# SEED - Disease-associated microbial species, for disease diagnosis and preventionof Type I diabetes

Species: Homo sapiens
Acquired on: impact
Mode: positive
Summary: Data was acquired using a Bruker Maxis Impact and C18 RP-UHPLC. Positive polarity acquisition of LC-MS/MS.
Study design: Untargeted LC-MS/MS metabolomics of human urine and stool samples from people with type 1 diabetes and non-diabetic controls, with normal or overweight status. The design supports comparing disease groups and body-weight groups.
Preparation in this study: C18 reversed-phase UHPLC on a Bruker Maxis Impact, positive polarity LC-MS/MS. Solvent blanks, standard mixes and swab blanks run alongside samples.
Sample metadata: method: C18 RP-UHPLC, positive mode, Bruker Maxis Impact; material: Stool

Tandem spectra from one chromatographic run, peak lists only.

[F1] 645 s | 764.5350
intense, >50%: 764.535 | faint, <10%: 745.188, 699.495, 744.852, 761.548, 409.268, 438.296, 761.612, 762.535, 467.314, 380.247, 467.809, 737.501, 438.800, 496.835, 496.337, 762.025, 641.439, 525.355, 693.622, 226.953, 351.214, 447.293, 745.512, 389.258, 621.421, 233.184, 448.300

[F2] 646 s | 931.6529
intense, >50%: 931.655 | faint, <10%: 337.108, 615.533, 616.536, 338.111, 389.257, 622.429, 215.150, 929.034

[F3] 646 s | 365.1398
intense, >50%: 365.140 | moderate, 10-50%: 90.978, 158.965, 243.102 | faint, <10%: 226.955, 227.956

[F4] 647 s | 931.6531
intense, >50%: 931.655 | moderate, 10-50%: 337.108 | faint, <10%: 615.537, 616.537, 338.112, 737.515, 447.302, 928.664, 99.085, 186.125, 929.689, 365.148, 389.250

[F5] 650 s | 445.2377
intense, >50%: 443.340 | moderate, 10-50%: 445.236, 389.177 | faint, <10%: 443.294, 179.071, 333.112, 343.170

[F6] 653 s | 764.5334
intense, >50%: 764.534 | faint, <10%: 438.290, 467.313, 409.269, 380.252, 226.954, 621.419, 761.556, 525.351, 467.814, 496.835, 496.333, 409.773, 186.129, 737.503, 117.091, 351.232, 641.443, 583.394, 563.379, 699.495

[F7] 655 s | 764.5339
intense, >50%: 764.534 | faint, <10%: 467.313, 409.269, 226.955, 438.293, 496.337, 525.356, 175.136, 467.813, 679.467, 554.373, 438.797, 496.840, 525.860, 583.402, 485.300, 737.505, 158.966, 761.579, 409.778, 371.245

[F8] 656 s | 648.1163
intense, >50%: 648.113 | moderate, 10-50%: 337.108 | faint, <10%: 645.509, 317.179, 361.237, 338.110, 226.955, 164.922, 318.180, 646.513, 644.501, 505.334, 438.299, 362.238, 342.223, 307.193

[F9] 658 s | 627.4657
intense, >50%: 315.160, 627.464 | moderate, 10-50%: 226.954, 216.924, 316.164, 317.173 | faint, <10%: 158.967, 560.505, 625.551, 218.924, 625.497, 624.035, 473.403, 129.990, 625.401

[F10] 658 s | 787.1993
intense, >50%: 764.532, 764.200, 764.866 | moderate, 10-50%: 765.208, 785.616, 765.535, 785.565 | faint, <10%: 765.871, 783.554, 784.545, 226.954, 783.884, 764.456, 784.609, 765.142, 783.650, 501.284, 784.211, 766.209, 158.967, 784.890, 764.353, 187.042, 615.541, 719.547

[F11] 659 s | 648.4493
intense, >50%: 648.449 | faint, <10%: 337.108, 226.953, 645.515, 646.515, 389.255, 158.965, 338.118, 438.290, 621.413, 563.381, 447.295, 265.260, 361.237, 307.188, 177.165, 308.198, 438.796, 164.921

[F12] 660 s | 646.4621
intense, >50%: 317.175, 337.109, 643.496, 644.499 | moderate, 10-50%: 318.180, 307.188, 158.965, 380.250, 164.919, 371.243, 117.093 | faint, <10%: 447.301, 644.581, 319.189, 305.171, 644.445, 226.950, 467.312

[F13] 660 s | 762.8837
intense, >50%: 496.335, 226.955, 525.357, 719.520, 438.292, 467.813, 759.520, 759.572, 216.925, 467.312, 760.550, 496.833, 525.854, 380.247, 679.467, 409.269 | moderate, 10-50%: 389.258, 554.378, 447.297, 186.129, 351.225, 612.423, 420.895, 438.794, 505.332

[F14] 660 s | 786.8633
intense, >50%: 764.536, 764.200, 764.869 | moderate, 10-50%: 765.202, 765.535, 783.879 | faint, <10%: 783.548, 784.556, 226.952, 765.864, 784.219, 782.865, 784.610, 764.119, 187.040, 783.206, 719.531, 243.945, 765.079, 764.702, 765.464, 784.676

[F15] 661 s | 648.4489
intense, >50%: 648.448 | moderate, 10-50%: 337.107 | faint, <10%: 645.516, 307.190, 338.112, 226.950, 646.506, 158.967, 319.192, 447.293, 389.256, 438.291, 621.423

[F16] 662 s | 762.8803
intense, >50%: 467.314, 496.333, 226.956, 759.567, 759.533, 438.292, 760.568, 380.252, 525.352, 447.300 | moderate, 10-50%: 409.274, 583.399, 679.469, 737.494, 389.250, 719.514, 759.322, 720.528, 554.390, 759.194, 351.227, 158.966

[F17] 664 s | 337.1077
intense, >50%: 337.107 | moderate, 10-50%: 335.185

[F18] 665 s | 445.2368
intense, >50%: 443.337 | moderate, 10-50%: 445.234, 315.099 | faint, <10%: 333.112, 259.034, 389.172, 107.967, 442.444

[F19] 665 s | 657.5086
intense, >50%: 317.174 | moderate, 10-50%: 657.511, 654.542, 318.178, 655.532 | faint, <10%: 315.161, 653.530, 319.186, 655.603, 587.531, 347.224

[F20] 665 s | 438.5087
intense, >50%: 438.508 | faint, <10%: 436.399

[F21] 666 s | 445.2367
intense, >50%: 443.338 | moderate, 10-50%: 445.234, 389.173, 90.977, 315.098 | faint, <10%: 259.036, 179.073, 443.289, 333.106, 442.459, 158.967

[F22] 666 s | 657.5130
intense, >50%: 317.175 | moderate, 10-50%: 657.509, 654.538, 318.178 | faint, <10%: 655.493, 655.544, 315.156, 319.180, 653.536

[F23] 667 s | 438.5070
intense, >50%: 438.508 | faint, <10%: 436.400

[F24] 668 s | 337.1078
intense, >50%: 337.108 | moderate, 10-50%: 335.182

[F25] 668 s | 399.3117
intense, >50%: 399.312 | moderate, 10-50%: 129.987 | faint, <10%: 397.299

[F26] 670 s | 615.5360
intense, >50%: 615.537 | moderate, 10-50%: 613.501 | faint, <10%: 333.281, 613.572, 612.515, 158.966, 261.148, 307.313, 209.075

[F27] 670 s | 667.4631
intense, >50%: 667.462, 665.574 | moderate, 10-50%: 664.465 | faint, <10%: 226.953, 664.614, 648.114, 158.966, 311.297, 465.376, 664.546, 467.313, 648.450, 90.980

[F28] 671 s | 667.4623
intense, >50%: 667.461, 665.573 | faint, <10%: 664.475, 226.956, 664.556, 664.612, 311.293, 665.960, 465.369, 385.238, 523.480, 309.282, 601.430, 158.966, 438.294

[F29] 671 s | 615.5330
intense, >50%: 615.536 | moderate, 10-50%: 613.485 | faint, <10%: 333.278, 158.967, 612.568, 218.921

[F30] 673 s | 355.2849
intense, >50%: 355.285 | moderate, 10-50%: 90.977 | faint, <10%: 80.950, 353.229

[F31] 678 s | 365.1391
intense, >50%: 365.139 | moderate, 10-50%: 90.977, 158.966 | faint, <10%: 226.953, 243.100, 105.034, 363.215

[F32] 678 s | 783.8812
intense, >50%: 783.880 | moderate, 10-50%: 764.533, 764.198, 764.871 | faint, <10%: 765.198, 765.535, 781.618, 781.554, 226.954, 496.348, 718.631, 675.490, 701.522, 780.517, 782.296, 780.650, 187.038, 467.314, 265.963, 438.298, 554.370, 780.779, 175.137, 780.293

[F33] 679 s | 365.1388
intense, >50%: 365.139 | moderate, 10-50%: 158.966, 90.977, 226.953 | faint, <10%: 243.100

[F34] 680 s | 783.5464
intense, >50%: 783.544 | moderate, 10-50%: 764.532, 764.200, 764.867 | faint, <10%: 765.205, 124.087, 781.611, 226.952, 765.541, 781.522, 525.362, 702.513, 764.103, 782.045, 123.094, 764.780, 780.227, 718.640, 765.481

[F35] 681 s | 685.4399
intense, >50%: 685.440

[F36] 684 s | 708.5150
intense, >50%: 551.336, 607.396, 495.269, 663.452, 705.566, 706.481 | moderate, 10-50%: 706.981, 664.470, 608.400, 706.566, 706.735, 708.504, 365.141, 496.273, 695.226, 158.964, 705.432, 695.728, 694.991, 552.336, 439.209, 662.312, 686.800, 265.966, 705.935

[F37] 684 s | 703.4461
intense, >50%: 226.954 | moderate, 10-50%: 701.412, 158.966, 362.929, 701.528, 551.330 | faint, <10%: 567.475, 294.939, 607.405, 365.139, 495.275, 663.456, 568.486, 685.442, 227.958

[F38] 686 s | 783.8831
intense, >50%: 783.880 | faint, <10%: 764.531, 764.197, 764.868, 781.606, 226.953, 765.202, 409.263, 438.291, 782.302, 496.330, 124.088, 380.250, 467.313, 780.528, 765.531, 718.637, 447.294, 765.776, 780.642, 765.276, 781.520, 764.137, 780.685, 187.036, 525.854, 505.343, 778.957

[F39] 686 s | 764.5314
intense, >50%: 764.532 | moderate, 10-50%: 101.071 | faint, <10%: 226.955, 216.925, 761.517, 762.584, 761.609, 467.318, 761.558, 496.850, 422.881, 699.498, 420.883

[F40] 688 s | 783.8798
intense, >50%: 783.879 | faint, <10%: 764.198, 764.537, 226.953, 764.862, 781.595, 525.356, 438.293, 409.273, 447.297, 496.325, 765.166, 780.608, 621.433, 351.229, 780.530, 554.370, 467.309, 765.512, 409.774, 389.251, 765.772, 782.196, 158.967, 765.557

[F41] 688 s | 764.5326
intense, >50%: 764.533 | faint, <10%: 226.953, 761.598, 216.922, 762.601, 693.575, 438.288, 101.073, 90.978, 762.535, 362.923, 762.324, 409.263, 554.370, 158.964, 448.303, 354.899

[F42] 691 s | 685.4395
intense, >50%: 685.442 | faint, <10%: 683.527, 226.954, 667.795, 219.063, 616.456, 615.501, 666.643, 682.569, 158.964, 615.421

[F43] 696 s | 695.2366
intense, >50%: 695.233, 693.568 | moderate, 10-50%: 226.953, 680.722, 216.923, 692.632, 693.483 | faint, <10%: 383.220, 692.578, 158.962, 90.978, 352.900, 680.972, 692.519, 465.384, 691.576, 311.300

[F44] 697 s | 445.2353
intense, >50%: 443.338 | moderate, 10-50%: 445.236, 259.036, 389.173, 315.103 | faint, <10%: 179.069, 158.964, 226.956, 442.447, 333.107, 175.034, 180.069

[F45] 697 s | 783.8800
intense, >50%: 783.880 | faint, <10%: 781.600, 467.315, 438.291, 496.336, 525.357, 380.251, 117.091, 389.253, 226.952

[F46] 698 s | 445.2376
intense, >50%: 443.337 | moderate, 10-50%: 445.231, 389.174, 315.102 | faint, <10%: 179.070, 371.156, 333.104, 442.332

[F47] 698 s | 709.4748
intense, >50%: 687.142, 365.138, 686.805, 687.476 | moderate, 10-50%: 687.808, 707.497, 641.514, 707.566, 642.522, 366.145, 706.590, 695.483, 695.233, 688.140, 707.615 | faint, <10%: 706.527, 399.210, 706.983, 367.138, 707.154, 706.827, 687.378, 226.953, 706.474, 688.472

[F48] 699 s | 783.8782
intense, >50%: 783.880 | faint, <10%: 781.602, 438.294, 117.092, 525.355, 496.335, 737.506, 467.313, 780.590, 554.381

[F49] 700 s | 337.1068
intense, >50%: 337.107 | moderate, 10-50%: 335.187 | faint, <10%: 267.162

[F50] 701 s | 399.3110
intense, >50%: 399.310 | moderate, 10-50%: 129.989 | faint, <10%: 90.976

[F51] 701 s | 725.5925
intense, >50%: 725.594 | faint, <10%: 723.995, 723.573, 685.435, 401.232, 686.443, 588.534, 226.952, 710.249, 589.541, 723.490, 722.493, 723.638, 722.565, 129.989, 710.736, 722.623, 709.996
